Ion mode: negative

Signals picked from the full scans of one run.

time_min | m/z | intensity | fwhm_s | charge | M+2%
18.43 | 388.787 | 6.1e0 | 8 | - | -
18.43 | 163.931 | 3.0e0 | 5 | - | -
18.44 | 217.855 | 2.9e1 | 5 | - | -
18.44 | 469.784 | 1.1e1 | 3 | - | -
18.44 | 290.791 | 8.7e0 | 4 | - | -
18.44 | 130.882 | 5.7e0 | 3 | - | -
18.45 | 605.667 | 5.1e0 | 4 | - | -
18.45 | 440.756 | 3.0e0 | 4 | - | -
18.45 | 646.661 | 3.0e0 | 8 | - | -
18.47 | 525.716 | 8.5e0 | 3 | - | -
18.47 | 496.710 | 8.1e0 | 4 | - | -
18.47 | 501.723 | 4.1e0 | 5 | - | -
18.47 | 261.855 | 4.1e0 | 4 | - | -
18.48 | 190.924 | 3.3e1 | 7 | - | -
18.48 | 103.918 | 1.8e1 | 14 | - | -
18.48 | 132.862 | 6.0e0 | 5 | - | -
18.48 | 274.854 | 4.5e0 | 6 | - | -
18.48 | 162.988 | 4.1e0 | 5 | - | -
18.48 | 609.679 | 4.1e0 | 3 | - | -
18.48 | 289.795 | 3.0e0 | 6 | - | -
18.48 | 307.851 | 2.0e1 | 6 | - | -
18.48 | 145.928 | 1.3e1 | 12 | - | -
18.48 | 453.784 | 1.1e1 | 5 | - | -
18.48 | 540.705 | 4.1e0 | 5 | - | -
18.48 | 145.876 | 4.1e0 | 5 | - | -
18.48 | 129.939 | 3.0e0 | 3 | - | -
18.50 | 493.740 | 5.1e0 | 4 | - | -
18.51 | 183.011 | 1.9e1 | 17 | - | -
18.51 | 611.148 | 8.1e0 | 4 | - | -
18.51 | 178.968 | 4.0e0 | 5 | - | -
18.52 | 103.922 | 1.2e1 | 9 | - | -
18.52 | 278.836 | 4.1e0 | 6 | - | -
18.52 | 422.780 | 4.1e0 | 4 | - | -
18.53 | 325.760 | 3.0e0 | 4 | - | -
18.53 | 118.945 | 3.0e0 | 4 | - | -
18.54 | 114.950 | 4.2e0 | 4 | - | -
18.54 | 208.833 | 4.1e0 | 4 | - | -
18.54 | 261.878 | 4.1e0 | 2 | - | -
18.55 | 136.856 | 5.7e0 | 4 | - | -
18.56 | 496.760 | 4.1e0 | 6 | - | -
18.58 | 263.864 | 2.5e1 | 7 | - | -
18.58 | 654.648 | 6.1e0 | 6 | - | -
18.59 | 620.024 | 4.1e0 | 3 | - | -
18.59 | 418.795 | 3.0e0 | 5 | - | -
18.59 | 190.927 | 2.7e1 | 14 | - | -
18.59 | 118.994 | 7.1e0 | 4 | - | -
18.60 | 173.870 | 3.2e1 | 12 | - | -
18.60 | 262.858 | 2.1e1 | 7 | - | -
18.60 | 150.909 | 7.2e0 | 4 | - | -
18.60 | 178.976 | 5.1e0 | 3 | - | -
18.60 | 210.949 | 3.0e0 | 4 | - | -
18.61 | 134.861 | 8.7e0 | 4 | - | -
18.62 | 136.911 | 1.0e1 | 7 | - | -
18.64 | 145.933 | 1.1e1 | 5 | - | -
18.64 | 117.928 | 7.1e0 | 3 | - | -
18.64 | 576.665 | 4.1e0 | 5 | - | -
18.65 | 165.845 | 3.0e0 | 3 | - | -
18.67 | 126.879 | 4.1e0 | 4 | - | -
18.67 | 176.859 | 3.0e0 | 4 | - | -
18.69 | 178.974 | 7.1e0 | 3 | - | -
18.70 | 134.987 | 9.1e0 | 6 | - | -
18.70 | 162.980 | 8.1e0 | 4 | - | -
18.70 | 118.992 | 9.1e0 | 5 | - | -
18.71 | 116.927 | 1.4e1 | 16 | - | -
18.71 | 174.872 | 1.4e1 | 3 | - | -
18.72 | 164.897 | 7.1e0 | 5 | - | -
18.73 | 156.889 | 9.1e0 | 3 | - | -
18.73 | 129.880 | 5.1e0 | 3 | - | -
18.73 | 145.879 | 3.0e0 | 2 | - | -
18.74 | 611.155 | 5.1e0 | 3 | - | -
18.74 | 146.893 | 5.1e0 | 6 | - | -
18.75 | 352.855 | 9.1e0 | 4 | - | -
18.75 | 206.971 | 7.1e0 | 3 | - | -
18.76 | 134.989 | 9.3e0 | 10 | - | -
18.77 | 137.007 | 5.2e1 | 39 | - | -
18.77 | 132.861 | 5.1e0 | 4 | - | -
18.78 | 162.891 | 2.1e1 | 4 | - | -
18.78 | 156.894 | 9.1e0 | 7 | - | -
18.78 | 117.930 | 4.1e0 | 4 | - | -
18.78 | 143.892 | 4.1e0 | 4 | - | -
18.79 | 178.974 | 8.1e0 | 7 | - | -
18.79 | 161.893 | 7.7e0 | 3 | - | -
18.80 | 173.867 | 2.3e1 | 4 | - | -
18.80 | 175.870 | 3.0e0 | 6 | - | -
18.81 | 318.827 | 3.0e0 | 4 | - | -
18.81 | 103.921 | 1.4e1 | 4 | - | -
18.81 | 144.938 | 3.0e0 | 6 | - | -
18.82 | 118.940 | 3.0e0 | 8 | - | -
18.83 | 172.826 | 3.0e0 | 3 | - | -
18.85 | 469.792 | 8.1e0 | 6 | - | -
18.87 | 100.933 | 7.1e0 | 5 | - | -
18.87 | 190.878 | 5.1e0 | 7 | - | -
18.89 | 134.860 | 1.1e1 | 3 | - | -
18.89 | 158.894 | 7.2e0 | 4 | - | -
18.90 | 116.928 | 1.9e1 | 8 | - | -
18.90 | 352.859 | 9.1e0 | 5 | - | -
18.91 | 101.928 | 4.1e0 | 6 | - | -
18.91 | 254.813 | 3.0e0 | 3 | - | -
18.92 | 263.869 | 1.6e1 | 4 | - | -
18.92 | 159.890 | 1.0e1 | 4 | - | -
18.93 | 116.923 | 1.4e1 | 4 | - | -
18.93 | 160.888 | 1.2e1 | 6 | - | -
18.93 | 336.868 | 4.1e0 | 4 | - | -
18.94 | 146.901 | 5.1e0 | 2 | - | -
18.94 | 136.901 | 4.1e0 | 5 | - | -
18.95 | 364.798 | 3.0e0 | 4 | - | -
18.96 | 118.949 | 3.0e0 | 3 | - | -
18.97 | 183.018 | 1.5e1 | 5 | - | -
18.98 | 217.857 | 1.7e1 | 3 | - | -
18.98 | 162.894 | 1.5e1 | 7 | - | -
18.98 | 134.989 | 6.1e0 | 5 | - | -
18.98 | 206.973 | 1.2e1 | 6 | - | -
18.98 | 152.890 | 7.1e0 | 5 | - | -
18.98 | 150.903 | 4.8e0 | 3 | - | -
18.99 | 146.895 | 1.0e1 | 4 | - | -
18.99 | 171.879 | 4.1e0 | 5 | - | -
18.99 | 308.843 | 3.0e0 | 7 | - | -
19.00 | 145.926 | 1.2e1 | 3 | - | -
19.00 | 534.724 | 3.0e0 | 4 | - | -
19.02 | 103.916 | 8.1e0 | 3 | - | -
19.03 | 118.991 | 8.9e0 | 7 | - | -
19.03 | 136.911 | 5.1e0 | 4 | - | -
19.03 | 128.931 | 4.1e0 | 5 | - | -
19.03 | 100.953 | 4.1e0 | 8 | - | -
19.03 | 104.932 | 4.1e0 | 5 | - | -
19.05 | 183.012 | 1.8e1 | 9 | - | -
19.05 | 162.983 | 1.1e1 | 10 | - | -
19.06 | 138.014 | 6.1e0 | 6 | - | -
19.07 | 274.861 | 4.1e0 | 5 | - | -
19.07 | 162.928 | 3.0e0 | 3 | - | -
19.08 | 206.973 | 1.4e1 | 5 | - | -
19.08 | 152.897 | 1.2e1 | 4 | - | -
19.09 | 146.938 | 2.3e1 | 6 | - | -
19.09 | 172.868 | 6.1e0 | 2 | - | -
19.09 | 195.911 | 3.0e0 | 5 | - | -
19.10 | 157.925 | 4.1e0 | 4 | - | -
19.11 | 183.019 | 1.3e1 | 5 | - | -
19.11 | 335.785 | 5.1e0 | 4 | - | -
19.11 | 582.707 | 3.0e0 | 2 | - | -
19.14 | 175.850 | 4.1e0 | 4 | - | -
19.15 | 117.932 | 5.1e0 | 5 | - | -
19.15 | 178.919 | 4.1e0 | 4 | - | -
19.19 | 150.905 | 5.1e0 | 4 | - | -
19.19 | 104.924 | 4.1e0 | 4 | - | -
19.20 | 160.891 | 1.6e1 | 6 | - | -
19.20 | 162.888 | 9.2e0 | 6 | - | -
19.20 | 164.890 | 6.7e0 | 4 | - | -
19.21 | 218.867 | 1.2e1 | 5 | - | -
19.21 | 132.871 | 9.5e0 | 4 | - | -
19.21 | 100.930 | 5.1e0 | 3 | - | -
19.23 | 162.893 | 1.1e1 | 4 | - | -
19.23 | 174.878 | 9.8e0 | 4 | - | -
19.23 | 334.787 | 5.1e0 | 4 | - | -
19.23 | 146.895 | 3.0e0 | 3 | - | -
19.24 | 102.948 | 3.3e1 | 13 | - | -
19.24 | 145.921 | 1.2e1 | 3 | - | -
19.25 | 714.654 | 3.0e0 | 3 | - | -
19.25 | 146.945 | 1.2e1 | 4 | - | -
19.27 | 178.982 | 1.0e1 | 5 | - | -
19.29 | 156.891 | 8.1e0 | 4 | - | -
19.30 | 134.987 | 1.0e1 | 8 | - | -
19.31 | 151.910 | 5.1e0 | 3 | - | -
19.31 | 173.870 | 1.4e1 | 4 | - | -
19.31 | 160.895 | 9.1e0 | 6 | - | -
19.32 | 145.929 | 1.0e1 | 4 | - | -
19.39 | 186.868 | 4.1e0 | 4 | - | -
19.40 | 128.928 | 3.0e0 | 3 | - | -
19.41 | 162.895 | 1.2e1 | 5 | - | -
19.41 | 162.984 | 1.1e1 | 7 | - | -
19.41 | 164.897 | 9.5e0 | 4 | - | -
19.42 | 570.712 | 5.1e0 | 5 | - | -
19.44 | 146.889 | 6.1e0 | 3 | - | -
19.47 | 101.940 | 9.3e0 | 3 | - | -
